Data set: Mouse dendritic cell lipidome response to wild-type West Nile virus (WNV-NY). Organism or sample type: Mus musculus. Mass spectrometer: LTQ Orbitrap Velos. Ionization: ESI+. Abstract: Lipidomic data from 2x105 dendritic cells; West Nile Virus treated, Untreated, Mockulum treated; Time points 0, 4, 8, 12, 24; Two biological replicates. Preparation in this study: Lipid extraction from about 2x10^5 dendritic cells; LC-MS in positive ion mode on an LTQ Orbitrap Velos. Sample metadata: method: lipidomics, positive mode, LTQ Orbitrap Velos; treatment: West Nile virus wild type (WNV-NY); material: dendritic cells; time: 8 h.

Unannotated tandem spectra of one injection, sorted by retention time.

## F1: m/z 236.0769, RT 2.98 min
>30%: 219.066 | 5-30%: 137.859 / 156.098 / 173.072 / 180.136 / 195.029 / 205.076 | <5%: 123.032 / 123.946 / 194.117

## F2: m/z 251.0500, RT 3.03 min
>30%: 174.958 / 233.214 | 5-30%: 176.064 / 191.184 / 192.975 / 195.128 / 205.211 / 215.253 / 219.049 / 223.036 / 234.067 | <5%: 99.070 / 137.051 / 221.163

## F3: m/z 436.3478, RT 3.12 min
>30%: 391.315 | 5-30%: 325.082 / 386.374 / 390.693 / 392.309 / 393.006 / 418.007 / 419.114 / 420.393 | <5%: 351.942 / 372.325 / 373.372 / 379.021 / 389.322

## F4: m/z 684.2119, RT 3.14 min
>30%: 429.055 | 5-30%: 341.032 / 355.027 | <5%: 221.115 / 666.393

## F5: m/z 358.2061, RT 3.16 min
>30%: 313.200 / 340.210 / 341.138 | 5-30%: 113.133 / 246.021 / 269.093 / 272.304 / 285.133 / 295.273 / 324.261 / 326.708 / 349.770 | <5%: 227.040 / 343.035

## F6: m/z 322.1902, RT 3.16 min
>30%: 304.027 | 5-30%: 166.881 / 178.102 / 200.910 / 295.030 / 297.789

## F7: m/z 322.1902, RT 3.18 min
>30%: 277.090 / 304.055 | 5-30%: 101.008 / 277.851 / 279.144 / 291.318 / 305.132 / 313.332 | <5%: 175.181 / 200.053 / 237.164

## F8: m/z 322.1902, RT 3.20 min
>30%: 277.176 | 5-30%: 234.237 / 251.032 / 259.179 / 262.161 / 276.272 / 280.314 / 292.357 / 304.030 / 305.157 / 313.265 | <5%: 214.048 / 278.903 / 287.335

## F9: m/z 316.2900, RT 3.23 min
>30%: 298.250 / 299.096 / 307.347 | 5-30%: 213.091 / 247.152 / 253.172 / 257.097 / 259.047 / 271.207 / 272.162 / 280.319 / 281.147 / 286.173 / 309.758

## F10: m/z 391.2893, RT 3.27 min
>30%: 113.113 / 148.954 / 279.077 | 5-30%: 71.097 / 166.963 / 261.161 / 373.192 / 382.751 | <5%: 306.917 / 333.328

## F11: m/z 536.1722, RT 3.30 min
>30%: 149.046 / 281.054 / 299.065 / 415.041 | 5-30%: 167.057 / 221.085 / 223.066 / 341.023 / 344.980 / 359.031 | <5%: 239.098 / 326.965

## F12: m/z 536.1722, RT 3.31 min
>30%: 503.095 / 519.085 | 5-30%: 281.041

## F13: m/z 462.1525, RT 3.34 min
>30%: 445.153 | 5-30%: 216.093 / 345.253 / 399.317 / 417.138 / 418.148 / 426.016 / 444.050 / 453.549 | <5%: 339.277 / 370.099 / 394.777 / 426.957 / 429.688

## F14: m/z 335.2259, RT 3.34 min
>30%: 121.030 / 241.052 | 5-30%: 122.033 / 149.025 / 242.054 / 317.264 | <5%: 134.022 / 166.199 / 325.837

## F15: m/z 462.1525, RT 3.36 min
>30%: 444.122 / 445.288 | 5-30%: 305.220 / 335.202 / 400.171 / 402.341 / 410.926 / 415.463 / 418.258 / 419.301 / 453.169 | <5%: 275.931 / 343.195 / 404.269

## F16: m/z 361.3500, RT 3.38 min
>30%: 316.222 | 5-30%: 343.178 / 344.129 | <5%: 301.011

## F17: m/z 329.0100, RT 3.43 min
>30%: 98.985 | 5-30%: 174.994 / 176.991 | <5%: 252.999 / 268.266

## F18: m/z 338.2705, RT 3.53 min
>30%: 269.263 / 293.231 / 294.325 / 321.258 / 322.165 | 5-30%: 177.211 / 212.175 / 227.092 / 280.282 / 282.232 / 296.239 / 303.367 / 304.026 / 310.342

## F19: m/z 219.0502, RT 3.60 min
>30%: 140.989 / 201.085 | 5-30%: 89.104 / 149.097 / 159.125 / 178.022 / 191.207 / 216.127 | <5%: 175.093

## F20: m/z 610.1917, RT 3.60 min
>30%: 355.074 | 5-30%: 149.046 / 167.057 / 221.086 / 239.098 / 281.054 / 285.013 / 299.065 / 400.989 / 415.042 / 419.000 | <5%: 344.978

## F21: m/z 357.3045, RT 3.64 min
>30%: 115.046 / 245.145 / 339.201 / 340.150 | 5-30%: 113.135 / 133.045 / 213.169 / 227.253 / 246.098 / 257.176 / 269.088 / 298.178 / 303.255 / 312.113

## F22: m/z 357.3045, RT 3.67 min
>30%: 115.106 / 245.218 / 269.220 / 312.265 / 339.131 / 340.108 | 5-30%: 241.093 / 242.134 / 257.275 / 283.189 / 287.230 / 297.223 / 298.195 / 325.010

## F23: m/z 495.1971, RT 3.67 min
>30%: 331.134 / 369.186 / 377.095 / 387.197 / 409.122 / 433.158 / 465.185 / 495.195 | 5-30%: 181.028 / 313.123 / 439.132 | <5%: 179.048 / 283.113 / 321.032

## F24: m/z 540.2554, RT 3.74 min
>30%: 387.197 / 409.121 / 433.159 / 465.184 / 495.195 | 5-30%: 201.104 / 331.134 / 369.186 / 377.095 / 439.133

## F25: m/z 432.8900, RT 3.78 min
>30%: 320.904 / 322.860 | 5-30%: 208.913 / 211.000 / 318.828 / 415.136 | <5%: 321.938 / 377.176 / 414.230

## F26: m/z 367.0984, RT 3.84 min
>30%: 309.048 / 340.110 | 5-30%: 349.055 / 349.837 | <5%: 309.768 / 336.130 / 357.756

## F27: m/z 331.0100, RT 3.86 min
>30%: 98.985 / 108.046 | 5-30%: 174.994 / 176.991 | <5%: 231.081 / 238.052 / 253.000

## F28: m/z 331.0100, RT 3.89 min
>30%: 252.974 / 254.978 | 5-30%: 174.987 / 176.973 / 321.719 | <5%: 108.063 / 203.098 / 313.291

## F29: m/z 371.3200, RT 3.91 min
>30%: 259.160 / 355.083 | 5-30%: 111.071 / 129.005 / 147.184 / 241.258 / 353.318 / 354.253 | <5%: 259.924 / 329.045 / 362.342

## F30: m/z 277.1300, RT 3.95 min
>30%: 203.092 / 231.221 / 245.204 / 249.165 / 259.109 / 260.127 | 5-30%: 113.134 / 121.132 / 179.041 / 201.186 / 217.203 / 220.184 / 221.138 / 235.224
